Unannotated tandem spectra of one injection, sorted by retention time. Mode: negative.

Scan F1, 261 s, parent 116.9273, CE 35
(73.0283;3)
(85.0284;2)
(90.0085;3)
(99.9246;19)
(116.9274;100)

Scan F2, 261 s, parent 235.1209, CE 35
(177.0913;31)
(190.0992;2)
(207.1384;4)
(216.1028;2)
(217.0866;4)
(217.1101;5)
(218.0945;14)
(220.0977;4)
(220.1461;2)
(235.1211;100)

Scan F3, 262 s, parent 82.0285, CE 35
(64.0180;5)
(64.0303;2)
(64.0814;2)
(65.9973;11)
(66.0086;6)
(66.0167;2)
(74.0413;1)
(82.0286;100)

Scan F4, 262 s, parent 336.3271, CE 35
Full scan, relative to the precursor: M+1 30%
(58.0286;4)
(61.9871;2)
(94.9910;2)
(163.0836;2)
(254.9060;3)
(274.8809;6)
(302.0148;3)
(317.8907;2)
(318.8878;5)
(336.3272;100)

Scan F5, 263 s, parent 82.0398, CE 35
(64.0181;8)
(65.9973;10)
(66.0086;9)
(66.0167;3)
(82.0398;100)

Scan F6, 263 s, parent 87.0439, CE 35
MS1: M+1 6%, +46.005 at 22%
(62.0675;1)
(63.9573;1)
(73.1051;1)
(74.0122;1)
(87.0439;100)

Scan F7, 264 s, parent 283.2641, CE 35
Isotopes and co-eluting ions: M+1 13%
(283.2643;100)

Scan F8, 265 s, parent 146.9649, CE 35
(61.9871;100)
(105.0446;4)

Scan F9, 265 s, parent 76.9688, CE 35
(59.9661;3)
(59.9841;4)
(76.9688;100)

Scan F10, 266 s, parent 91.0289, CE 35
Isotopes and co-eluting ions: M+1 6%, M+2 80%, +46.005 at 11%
(50.0024;23)
(59.9661;2)
(64.0181;6)
(69.0722;1)
(74.9896;15)
(75.9609;2)
(83.9411;1)
(91.0290;100)

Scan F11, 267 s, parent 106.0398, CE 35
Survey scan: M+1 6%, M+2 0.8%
(59.9285;1)
(59.9953;2)
(60.0057;1)
(64.0181;11)
(65.0133;14)
(79.0290;1)
(106.0399;100)

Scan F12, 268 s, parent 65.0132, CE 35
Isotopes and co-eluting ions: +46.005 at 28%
(64.0055;2)
(64.9691;1)
(65.0133;100)

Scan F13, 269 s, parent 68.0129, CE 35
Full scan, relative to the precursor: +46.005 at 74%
(50.0024;37)
(65.9973;2)
(68.0130;100)

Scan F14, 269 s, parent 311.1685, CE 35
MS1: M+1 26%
(56.9946;2)
(61.9872;1)
(166.0537;4)
(183.0115;16)
(184.0194;3)
(188.9387;11)
(204.9128;4)
(206.9496;5)
(226.9983;2)
(311.1689;100)

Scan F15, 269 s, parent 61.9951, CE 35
(61.9872;100)
(61.9952;22)

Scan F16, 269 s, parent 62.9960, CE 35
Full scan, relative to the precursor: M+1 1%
(62.9961;100)

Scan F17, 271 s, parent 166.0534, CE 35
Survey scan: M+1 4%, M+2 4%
(79.9562;49)
(80.9640;4)
(166.0536;100)

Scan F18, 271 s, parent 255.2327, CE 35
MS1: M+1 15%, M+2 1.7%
(255.2330;100)

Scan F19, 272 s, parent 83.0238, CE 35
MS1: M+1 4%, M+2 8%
(56.0004;1)
(65.0134;1)
(83.0239;100)

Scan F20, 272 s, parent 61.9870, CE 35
(61.9872;100)
(61.9952;23)

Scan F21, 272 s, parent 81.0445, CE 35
(64.0181;5)
(65.0133;18)
(81.0446;100)

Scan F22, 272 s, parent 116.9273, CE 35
(73.0282;3)
(85.0282;1)
(90.0086;2)
(99.9246;20)
(116.9274;100)

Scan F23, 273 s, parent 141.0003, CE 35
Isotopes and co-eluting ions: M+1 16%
(63.9613;33)
(74.9926;100)
(75.8761;5)
(75.9026;6)
(92.0568;6)
(93.0332;6)
(97.9251;5)
(99.0552;6)
(141.0007;28)

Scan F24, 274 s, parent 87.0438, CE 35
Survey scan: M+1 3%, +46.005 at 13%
(52.1425;1)
(56.8330;1)
(61.3361;1)
(73.0365;1)
(87.0439;100)

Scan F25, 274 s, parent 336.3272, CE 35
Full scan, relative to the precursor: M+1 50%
(58.0287;5)
(61.9872;2)
(227.0027;3)
(254.9067;4)
(274.8812;5)
(299.3538;2)
(317.8908;3)
(318.8891;4)
(324.7812;2)
(336.3275;100)

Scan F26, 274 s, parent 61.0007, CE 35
(60.9919;100)

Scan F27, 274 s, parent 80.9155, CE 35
(64.0181;2)
(65.0133;7)
(80.9156;100)

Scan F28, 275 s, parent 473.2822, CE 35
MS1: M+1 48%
(61.9873;1)
(75.8892;1)
(164.1484;1)
(205.1593;7)
(206.1435;1)
(225.0938;1)
(357.0415;1)
(438.8181;1)
(457.2523;4)
(473.2828;100)

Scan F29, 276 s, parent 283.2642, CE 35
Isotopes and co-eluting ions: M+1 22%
(283.2643;100)

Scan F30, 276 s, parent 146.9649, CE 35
(61.9871;100)
(105.0447;5)

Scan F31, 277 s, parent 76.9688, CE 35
(59.9661;3)
(59.9841;4)
(76.9688;100)

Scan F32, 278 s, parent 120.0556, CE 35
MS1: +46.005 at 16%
(61.9871;3)
(65.0133;3)
(65.9973;1)
(69.9529;1)
(70.0391;1)
(70.0604;1)
(79.0290;6)
(102.8644;1)
(105.0322;2)
(120.0556;100)

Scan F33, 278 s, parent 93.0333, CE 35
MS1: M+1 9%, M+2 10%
(65.0132;3)
(65.0384;2)
(65.9972;3)
(66.0084;1)
(66.0337;1)
(73.0103;4)
(74.9896;1)
(93.0334;100)

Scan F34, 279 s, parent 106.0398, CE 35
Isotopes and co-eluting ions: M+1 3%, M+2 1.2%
(59.9953;5)
(64.0181;11)
(65.0133;15)
(79.0290;1)
(103.9191;1)
(106.0399;100)

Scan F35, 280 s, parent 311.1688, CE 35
(61.9872;2)
(166.0537;3)
(183.0114;18)
(184.0193;2)
(188.9389;7)
(204.9128;5)
(206.9496;3)
(216.0098;2)
(227.0112;1)
(311.1688;100)

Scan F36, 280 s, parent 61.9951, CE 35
(61.9872;100)
(61.9952;22)

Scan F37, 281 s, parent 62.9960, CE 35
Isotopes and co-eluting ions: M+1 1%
(60.9919;1)
(62.9962;100)

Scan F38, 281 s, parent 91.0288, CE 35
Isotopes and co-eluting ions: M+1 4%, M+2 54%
(50.0024;21)
(51.9757;1)
(59.9660;3)
(64.0055;1)
(64.0181;4)
(65.0133;3)
(74.9895;14)
(75.9610;3)
(82.9525;1)
(91.0289;100)

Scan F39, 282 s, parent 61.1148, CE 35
(60.9919;100)

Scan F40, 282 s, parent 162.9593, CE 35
(56.9946;100)
(61.9871;12)
(65.0133;10)
(82.0398;20)
(95.0603;7)
(120.0555;7)
(121.0509;88)
(122.9665;34)
(136.0506;19)
(140.9772;27)

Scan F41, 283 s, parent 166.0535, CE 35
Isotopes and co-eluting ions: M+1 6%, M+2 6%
(79.9562;48)
(80.9640;4)
(166.0536;100)

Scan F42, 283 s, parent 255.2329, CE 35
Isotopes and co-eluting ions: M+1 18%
(255.2331;100)

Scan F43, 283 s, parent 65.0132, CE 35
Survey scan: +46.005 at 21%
(64.0056;2)
(64.9690;1)
(65.0133;100)

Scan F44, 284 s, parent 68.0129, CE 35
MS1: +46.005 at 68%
(50.0024;37)
(65.9973;3)
(68.0130;100)

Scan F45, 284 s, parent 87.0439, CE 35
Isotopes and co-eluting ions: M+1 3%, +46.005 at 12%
(50.8949;1)
(51.2997;1)
(60.1464;1)
(73.1341;1)
(73.1522;1)
(73.2256;1)
(87.0439;100)

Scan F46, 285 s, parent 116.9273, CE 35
(73.0283;3)
(90.0086;2)
(99.9246;19)
(116.9274;100)

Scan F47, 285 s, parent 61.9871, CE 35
(61.9872;100)
(61.9952;21)

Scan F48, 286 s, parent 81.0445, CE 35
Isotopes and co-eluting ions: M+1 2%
(64.0181;6)
(65.0133;19)
(81.0446;100)

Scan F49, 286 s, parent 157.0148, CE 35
(65.0133;9)
(74.9926;8)
(79.9800;5)
(90.9702;40)
(92.0494;15)
(93.0528;59)
(115.0291;7)
(130.0401;30)
(134.0225;23)
(157.0153;100)

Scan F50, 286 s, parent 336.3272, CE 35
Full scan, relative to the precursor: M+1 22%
(58.0287;6)
(61.9872;3)
(123.0053;3)
(128.9623;2)
(158.8726;2)
(254.9069;2)
(274.8808;6)
(315.2718;2)
(318.8888;4)
(336.3275;100)

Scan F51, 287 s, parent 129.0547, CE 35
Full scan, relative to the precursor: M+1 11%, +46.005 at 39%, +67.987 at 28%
(64.0128;19)
(65.0132;42)
(81.0333;30)
(83.0490;100)
(85.0647;46)
(94.8678;22)
(108.0714;19)
(111.0440;72)
(129.0545;75)

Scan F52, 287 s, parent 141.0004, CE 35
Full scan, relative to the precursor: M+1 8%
(63.9612;32)
(74.9926;100)
(79.0332;5)
(93.0334;7)
(97.0649;7)
(141.0006;29)

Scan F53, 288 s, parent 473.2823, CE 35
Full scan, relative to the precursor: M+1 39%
(82.8941;1)
(205.1594;7)
(227.0405;1)
(258.2464;1)
(265.2700;1)
(267.1158;1)
(395.9892;1)
(444.4086;1)
(457.2529;3)
(473.2828;100)

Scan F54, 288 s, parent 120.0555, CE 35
(61.9872;2)
(65.0133;4)
(70.0260;2)
(70.0410;1)
(70.0964;1)
(70.0992;1)
(79.0289;5)
(102.1098;1)
(103.9191;2)
(120.0556;100)

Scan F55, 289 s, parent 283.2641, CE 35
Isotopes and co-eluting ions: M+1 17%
(220.1175;1)
(283.2644;100)

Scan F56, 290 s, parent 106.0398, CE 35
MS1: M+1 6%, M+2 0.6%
(59.9954;2)
(64.0181;11)
(65.0133;16)
(79.0289;1)
(106.0399;100)

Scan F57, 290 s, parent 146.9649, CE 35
(61.9871;100)
(105.0446;4)

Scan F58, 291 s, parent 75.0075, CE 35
(52.4542;3)
(56.3881;3)
(59.9662;20)
(59.9677;5)
(68.4346;4)
(72.5513;4)
(72.6035;4)
(72.6186;4)
(72.6350;5)
(75.0076;100)

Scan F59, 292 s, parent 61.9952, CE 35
(61.9872;100)
(61.9952;21)

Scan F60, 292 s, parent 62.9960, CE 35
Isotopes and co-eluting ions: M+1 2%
(60.9919;1)
(62.9962;100)

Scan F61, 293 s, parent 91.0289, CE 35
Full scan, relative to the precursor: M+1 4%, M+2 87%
(50.0025;20)
(59.9661;3)
(64.0181;4)
(64.0842;1)
(65.0133;2)
(74.9896;15)
(75.9610;3)
(82.9651;1)
(82.9723;1)
(91.0290;100)

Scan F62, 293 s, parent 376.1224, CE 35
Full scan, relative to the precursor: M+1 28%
(54.9001;45)
(56.9946;90)
(61.9872;63)
(83.0361;43)
(95.0032;45)
(100.9846;100)
(109.0816;44)
(117.0180;45)
(117.0392;44)
(159.9884;47)

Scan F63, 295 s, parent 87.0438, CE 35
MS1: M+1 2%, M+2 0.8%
(60.9485;1)
(70.3931;1)
(70.3955;2)
(83.7698;1)
(87.0439;100)

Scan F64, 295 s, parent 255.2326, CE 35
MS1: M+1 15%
(255.2330;100)

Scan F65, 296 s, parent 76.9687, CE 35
(59.9661;3)
(59.9841;4)
(76.9688;100)

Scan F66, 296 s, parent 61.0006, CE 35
(60.9919;100)

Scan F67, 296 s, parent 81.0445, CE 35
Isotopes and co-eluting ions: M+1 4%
(64.0181;5)
(65.0134;19)
(81.0447;100)

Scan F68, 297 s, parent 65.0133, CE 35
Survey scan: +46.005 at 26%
(64.0055;3)
(64.9691;1)
(65.0133;100)

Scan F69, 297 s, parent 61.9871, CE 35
(61.9872;100)
(61.9952;22)

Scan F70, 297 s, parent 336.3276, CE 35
(58.0285;5)
(61.9871;4)
(218.9687;8)
(274.8812;4)
(317.8920;3)
(318.8875;2)
(336.3274;100)

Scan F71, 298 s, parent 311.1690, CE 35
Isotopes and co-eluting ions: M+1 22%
(56.9946;1)
(78.0528;1)
(166.0539;2)
(183.0115;17)
(184.0191;4)
(188.9389;8)
(204.9131;4)
(206.9495;3)
(219.9942;4)
(311.1689;100)

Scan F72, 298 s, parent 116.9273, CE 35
(73.0284;2)
(90.0086;2)
(99.9247;19)
(116.9275;100)

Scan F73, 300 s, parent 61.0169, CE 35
(60.9919;100)

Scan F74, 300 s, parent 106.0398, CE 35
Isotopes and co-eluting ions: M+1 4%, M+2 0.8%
(59.9953;3)
(64.0181;10)
(65.0133;15)
(79.0289;1)
(106.0399;100)

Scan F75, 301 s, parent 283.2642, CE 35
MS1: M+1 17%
(172.9571;1)
(283.2644;100)

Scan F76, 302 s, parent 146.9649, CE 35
(61.9872;100)
(105.0446;4)

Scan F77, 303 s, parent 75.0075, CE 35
(53.6665;4)
(56.3549;4)
(59.9661;11)
(61.0755;4)
(64.7073;4)
(73.1896;4)
(73.1983;4)
(73.2303;3)
(73.2893;4)
(75.0076;100)

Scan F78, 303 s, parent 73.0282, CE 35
(72.9918;1)
(73.0283;100)

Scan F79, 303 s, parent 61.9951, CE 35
(61.9872;100)
(61.9952;22)

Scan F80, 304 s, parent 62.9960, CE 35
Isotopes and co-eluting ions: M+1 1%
(62.9962;100)

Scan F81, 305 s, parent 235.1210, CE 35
(177.0913;35)
(190.0994;2)
(207.1386;5)
(216.1021;2)
(217.0869;4)
(217.1107;4)
(218.0944;16)
(220.0975;5)
(220.1465;3)
(235.1212;100)

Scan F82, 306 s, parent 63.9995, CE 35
(63.9613;3)
(63.9914;100)
(63.9995;22)

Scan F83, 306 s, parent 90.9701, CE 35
(50.0024;100)
(59.9662;14)
(64.0181;15)
(64.0912;5)
(65.0134;8)
(70.9583;5)
(74.9896;78)
(75.9610;13)
(83.9325;6)
(90.9702;99)

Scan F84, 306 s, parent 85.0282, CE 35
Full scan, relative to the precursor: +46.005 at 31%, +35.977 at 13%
(53.0647;8)
(85.0283;100)

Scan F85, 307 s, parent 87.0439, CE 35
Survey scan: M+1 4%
(53.0134;1)
(60.0083;1)
(87.0439;100)

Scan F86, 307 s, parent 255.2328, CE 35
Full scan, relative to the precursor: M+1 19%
(255.2329;100)

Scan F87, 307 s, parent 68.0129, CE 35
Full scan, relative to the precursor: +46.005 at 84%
(50.0025;35)
(57.5448;1)
(60.3544;1)
(63.4260;1)
(65.9974;3)
(68.0130;100)

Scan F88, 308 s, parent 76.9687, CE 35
(59.9661;3)
(59.9841;4)
(76.9688;100)

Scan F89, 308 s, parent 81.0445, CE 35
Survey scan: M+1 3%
(64.0181;5)
(65.0133;18)
(81.0446;100)

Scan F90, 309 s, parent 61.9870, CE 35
(61.9872;100)
(61.9952;21)

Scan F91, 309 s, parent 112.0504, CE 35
(61.0913;1)
(62.0264;1)
(68.9945;2)
(69.0082;1)
(88.0405;1)
(110.0350;1)
(112.0505;100)

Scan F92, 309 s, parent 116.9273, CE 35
(73.0283;2)
(90.0086;2)
(99.9246;20)
(116.9274;100)

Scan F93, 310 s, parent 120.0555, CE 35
(61.9872;1)
(65.0133;2)
(68.0816;1)
(75.8795;1)
(75.8851;1)
(79.0288;4)
(91.1206;1)
(103.9190;2)
(120.0556;100)

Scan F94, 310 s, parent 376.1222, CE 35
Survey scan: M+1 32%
(100.9843;100)
(108.9655;56)
(196.1781;81)
(255.1952;67)
(262.7561;67)
(270.7862;69)
(300.7740;68)
(359.2670;73)

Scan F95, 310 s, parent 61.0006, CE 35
(60.9919;100)

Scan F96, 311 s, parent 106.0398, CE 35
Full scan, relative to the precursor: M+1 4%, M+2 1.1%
(50.0324;1)
(59.9952;7)
(64.0181;12)
(65.0133;15)
(76.8956;1)
(87.0847;1)
(93.9215;1)
(95.8863;1)
(103.9189;1)
(106.0399;100)

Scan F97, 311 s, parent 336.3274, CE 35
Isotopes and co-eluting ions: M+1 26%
(57.9556;2)
(58.0286;4)
(61.9871;4)
(117.0267;2)
(165.9509;2)
(221.1835;5)
(254.9066;2)
(274.8813;4)
(318.8883;2)
(336.3274;100)

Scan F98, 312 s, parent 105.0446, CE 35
(59.9954;5)
(64.0180;30)
(65.0133;9)
(78.0337;3)
(87.9242;4)
(105.0446;100)

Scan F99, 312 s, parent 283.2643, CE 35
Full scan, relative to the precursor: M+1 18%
(283.2645;100)

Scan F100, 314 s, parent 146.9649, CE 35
(61.9872;100)
(105.0448;4)

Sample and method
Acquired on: Q Exactive
Sample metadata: run type: standard; material: standard mix of compounds in water; method: HILIC negative mode DDA; chromatography: HILIC; SeQuant ZIC- pHILIC (150 x 2.1mm,5um); sample source: Standards
Study: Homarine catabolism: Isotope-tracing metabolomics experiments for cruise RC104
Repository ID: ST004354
